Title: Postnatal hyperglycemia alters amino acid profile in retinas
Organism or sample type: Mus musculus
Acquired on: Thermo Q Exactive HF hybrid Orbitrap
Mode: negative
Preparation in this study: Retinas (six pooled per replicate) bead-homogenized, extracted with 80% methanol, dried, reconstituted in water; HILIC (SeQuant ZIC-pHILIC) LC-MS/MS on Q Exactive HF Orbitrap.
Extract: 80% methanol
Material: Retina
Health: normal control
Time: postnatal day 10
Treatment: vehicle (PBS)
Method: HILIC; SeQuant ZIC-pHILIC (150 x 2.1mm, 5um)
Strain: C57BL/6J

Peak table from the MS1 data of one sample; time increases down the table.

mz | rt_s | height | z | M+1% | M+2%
216.9180 | 900 | 8.8e4 | - | - | -
158.9334 | 900 | 7.9e4 | - | - | -
293.9967 | 900 | 7.3e4 | - | - | -
238.9002 | 900 | 4.5e4 | - | - | -
196.8938 | 900 | 2.8e4 | - | - | -
94.9625 | 900 | 2.3e4 | - | - | -
391.0323 | 900 | 1.8e4 | - | - | -
372.9703 | 901 | 1.1e5 | 1 | 12 | 6
310.9688 | 901 | 5.6e4 | - | - | -
290.9446 | 901 | 3.6e4 | - | - | -
371.9739 | 901 | 3.0e4 | - | - | -
254.9906 | 901 | 2.2e4 | - | - | -
377.0123 | 901 | 2.1e4 | - | - | -
273.9418 | 901 | 1.8e4 | - | - | -
262.0564 | 903 | 2.8e4 | - | - | -
332.9507 | 903 | 2.2e4 | - | - | -
447.9581 | 903 | 1.9e4 | - | - | -
117.9274 | 904 | 2.2e4 | - | - | -
217.0154 | 904 | 1.8e4 | - | - | -
87.0075 | 905 | 8.6e4 | - | - | -
175.0238 | 905 | 4.8e4 | - | - | -
168.9897 | 905 | 4.2e4 | - | - | -
366.0261 | 905 | 3.4e4 | - | - | -
95.0050 | 905 | 2.4e4 | - | - | -
91.0386 | 905 | 2.0e4 | - | - | -
230.9990 | 905 | 1.8e4 | - | - | -
213.0008 | 907 | 1.5e5 | 1 | 7 | -
310.9781 | 907 | 5.6e4 | 1 | 7 | -
234.9830 | 907 | 5.4e4 | 1 | 11 | -
360.9705 | 907 | 3.3e4 | - | - | -
246.9767 | 907 | 2.4e4 | - | - | -
205.0344 | 908 | 4.8e4 | - | - | -
191.1624 | 908 | 2.5e4 | - | - | -
93.0177 | 909 | 4.0e4 | - | - | -
604.0698 | 911 | 2.1e4 | 1 | 21 | -
332.9601 | 912 | 3.1e4 | - | - | -
191.0665 | 913 | 1.6e5 | 1 | 6 | -
80.9639 | 913 | 7.2e4 | - | - | -
96.9761 | 913 | 6.3e4 | - | - | -
224.9151 | 913 | 3.5e4 | - | - | -
94.9959 | 913 | 2.4e4 | - | - | -
230.5290 | 917 | 8.0e4 | 2 | 17 | -
368.9989 | 917 | 3.1e4 | - | - | -
94.9629 | 917 | 2.4e4 | - | - | -
91.0054 | 917 | 1.7e4 | - | - | -
462.0667 | 919 | 6.7e4 | 1 | 15 | -
114.9351 | 919 | 5.2e4 | - | - | -
92.0242 | 919 | 3.1e4 | - | - | -
93.0177 | 920 | 4.3e4 | - | - | -
87.0076 | 923 | 5.6e4 | - | - | -
369.5897 | 924 | 6.0e4 | 2 | 31 | -
740.1880 | 924 | 6.0e4 | 1 | 28 | 9
404.1307 | 924 | 4.2e4 | 1 | 19 | -
194.9454 | 924 | 3.7e4 | - | - | -
246.0569 | 924 | 1.8e4 | - | - | -
355.0510 | 926 | 2.5e4 | - | - | -
91.0365 | 927 | 1.9e4 | - | - | -
191.0673 | 928 | 9.9e4 | - | - | -
91.0386 | 930 | 2.1e4 | - | - | -
190.9699 | 931 | 8.9e4 | 1 | 8 | -
154.9645 | 931 | 5.9e4 | - | - | -
94.9623 | 931 | 2.1e4 | - | - | -
93.0177 | 934 | 3.8e4 | - | - | -
161.0080 | 936 | 6.6e4 | - | - | -
118.9503 | 936 | 4.5e4 | - | - | -
94.9962 | 936 | 2.6e4 | - | - | -
96.9761 | 938 | 7.0e4 | - | - | -
191.0670 | 940 | 7.0e4 | - | - | -
106.0398 | 940 | 5.5e4 | - | - | -
180.9509 | 940 | 3.0e4 | - | - | -
94.9630 | 940 | 2.6e4 | - | - | -
174.9459 | 941 | 8.1e4 | - | - | -
152.9260 | 941 | 2.4e4 | - | - | -
158.9429 | 942 | 1.3e5 | - | - | -
260.8919 | 944 | 2.9e4 | - | - | -
216.9277 | 945 | 4.6e4 | - | - | -
114.9351 | 945 | 4.5e4 | - | - | -
238.9098 | 945 | 3.0e4 | - | - | -
304.0605 | 947 | 4.3e4 | 1 | 12 | -
136.9609 | 947 | 3.8e4 | - | - | -
191.0655 | 948 | 5.4e4 | - | - | -
93.0177 | 948 | 3.9e4 | - | - | -
147.0287 | 951 | 6.2e4 | 1 | 9 | -
122.9663 | 951 | 5.6e4 | - | - | -
191.0672 | 952 | 5.4e4 | - | - | -
114.9351 | 952 | 5.2e4 | - | - | -
98.9655 | 956 | 2.0e4 | - | - | -
91.0050 | 956 | 1.8e4 | - | - | -
190.9714 | 958 | 5.0e4 | 1 | 6 | -
94.9624 | 958 | 2.6e4 | - | - | -
248.0229 | 959 | 6.4e4 | 1 | 11 | -
204.0327 | 960 | 1.8e4 | - | - | -
190.9704 | 962 | 4.4e4 | 1 | 7 | -
106.0398 | 962 | 2.1e4 | - | - | -
579.0273 | 963 | 9.9e4 | 1 | 17 | 6
521.9834 | 963 | 2.3e4 | - | - | -
386.0332 | 965 | 1.8e4 | - | - | -
116.9817 | 966 | 3.8e4 | - | - | -
96.9761 | 967 | 7.4e4 | - | - | -
201.1348 | 970 | 1.1e5 | 1 | 7 | -
93.0177 | 970 | 4.5e4 | - | - | -
237.8706 | 970 | 2.7e4 | - | - | -
96.9761 | 972 | 8.2e4 | - | - | -
240.8702 | 972 | 3.9e4 | - | - | -
238.8694 | 972 | 2.9e4 | - | - | -
497.0656 | 972 | 2.5e4 | 1 | 22 | -
154.0611 | 973 | 3.7e4 | - | - | -
94.9959 | 973 | 2.7e4 | - | - | -
234.8715 | 973 | 2.6e4 | - | - | -
242.8722 | 973 | 1.8e4 | - | - | -
170.9959 | 977 | 1.8e4 | - | - | -
235.9530 | 979 | 9.8e4 | - | - | -
174.9538 | 979 | 3.0e4 | - | - | -
94.9630 | 980 | 2.6e4 | - | - | -
313.9306 | 984 | 2.6e4 | - | - | -
258.8907 | 984 | 2.1e4 | - | - | -
328.8789 | 984 | 1.7e4 | - | - | -
96.9762 | 985 | 7.4e4 | - | - | -
124.0062 | 985 | 7.3e4 | - | - | -
184.9670 | 985 | 7.2e4 | - | - | -
196.9279 | 985 | 3.1e4 | - | - | -
94.9963 | 985 | 2.7e4 | - | - | -
204.9125 | 985 | 1.8e4 | - | - | -
122.9663 | 988 | 7.1e4 | - | - | -
154.9462 | 988 | 6.1e4 | - | - | -
224.9152 | 990 | 8.9e4 | - | - | -
196.9280 | 990 | 2.7e4 | - | - | -
134.9719 | 990 | 2.2e4 | - | - | -
208.9338 | 990 | 2.0e4 | - | - | -
262.9070 | 991 | 2.7e4 | - | - | -
194.9389 | 991 | 2.2e4 | - | - | -
334.8959 | 991 | 2.0e4 | - | - | -
93.0177 | 992 | 3.8e4 | - | - | -
156.9420 | 994 | 8.3e4 | - | - | -
192.9187 | 994 | 2.7e4 | - | - | -
98.9656 | 994 | 1.9e4 | - | - | -
232.9241 | 995 | 4.7e4 | - | - | -
264.9080 | 995 | 4.1e4 | - | - | -
236.9208 | 995 | 2.3e4 | - | - | -
146.9648 | 996 | 2.6e4 | - | - | -
206.9491 | 996 | 2.4e4 | - | - | -
222.9142 | 998 | 4.8e4 | - | - | -
132.0555 | 999 | 3.8e4 | - | - | -
94.9963 | 999 | 2.7e4 | - | - | -
136.0504 | 999 | 2.1e4 | - | - | -
188.9385 | 1001 | 9.9e4 | - | - | -
228.9312 | 1001 | 9.9e4 | - | - | -
173.9565 | 1001 | 4.9e4 | 1 | 17 | -
93.0177 | 1001 | 3.9e4 | - | - | -
145.0508 | 1001 | 3.0e4 | - | - | -
140.9770 | 1001 | 2.1e4 | - | - | -
294.9031 | 1003 | 3.0e4 | - | - | -
224.9057 | 1003 | 2.7e4 | - | - | -
107.0351 | 1005 | 1.2e5 | - | - | -
163.0615 | 1005 | 2.8e4 | - | - | -
194.9049 | 1006 | 1.3e5 | - | - | -
131.0351 | 1006 | 2.6e4 | - | - | -
91.0288 | 1006 | 2.2e4 | - | - | -
148.0505 | 1006 | 2.1e4 | - | - | -
195.9049 | 1006 | 1.9e4 | - | - | -
83.0239 | 1008 | 5.1e4 | - | - | -
96.9762 | 1009 | 6.7e4 | - | - | -
94.9959 | 1009 | 2.7e4 | - | - | -
122.0347 | 1011 | 2.3e4 | - | - | -
145.0508 | 1012 | 3.0e4 | - | - | -
120.0555 | 1012 | 1.7e4 | - | - | -
462.0029 | 1015 | 4.9e4 | - | - | -
93.0177 | 1015 | 4.7e4 | - | - | -
213.1848 | 1015 | 4.6e4 | - | - | -
483.9849 | 1015 | 3.3e4 | - | - | -
173.0081 | 1015 | 3.2e4 | - | - | -
122.9923 | 1015 | 2.5e4 | - | - | -
80.9640 | 1018 | 7.6e4 | - | - | -
301.9559 | 1018 | 1.9e4 | - | - | -
418.0388 | 1019 | 1.6e5 | 1 | 12 | -
685.0962 | 1019 | 7.6e4 | 1 | 23 | 7
424.0355 | 1019 | 5.5e4 | 1 | 10 | -
190.9717 | 1019 | 3.9e4 | - | - | -
707.0784 | 1019 | 3.5e4 | 1 | 23 | -
91.0388 | 1019 | 2.1e4 | - | - | -
128.0704 | 1019 | 2.0e4 | - | - | -
358.0170 | 1019 | 1.8e4 | - | - | -
423.0392 | 1019 | 1.7e4 | - | - | -
418.0294 | 1021 | 1.4e5 | 1 | 15 | 4
419.9872 | 1021 | 1.1e5 | 1 | 12 | -
146.0447 | 1021 | 7.8e4 | - | - | -
172.0605 | 1021 | 7.7e4 | 1 | 8 | -
196.0605 | 1021 | 6.5e4 | - | - | -
284.0408 | 1021 | 6.2e4 | 1 | 12 | -
93.0176 | 1021 | 5.0e4 | - | - | -
294.9929 | 1021 | 4.9e4 | - | - | -
137.5314 | 1021 | 4.2e4 | - | - | -
191.0670 | 1021 | 4.0e4 | - | - | -
440.0110 | 1021 | 4.0e4 | 1 | 12 | -
380.0287 | 1021 | 3.8e4 | 1 | 11 | -
249.1450 | 1021 | 3.1e4 | - | - | -
502.0130 | 1021 | 3.0e4 | - | - | -
398.0390 | 1021 | 2.6e4 | 1 | 20 | -
512.0892 | 1021 | 2.6e4 | - | - | -
107.0350 | 1022 | 1.5e5 | - | - | -
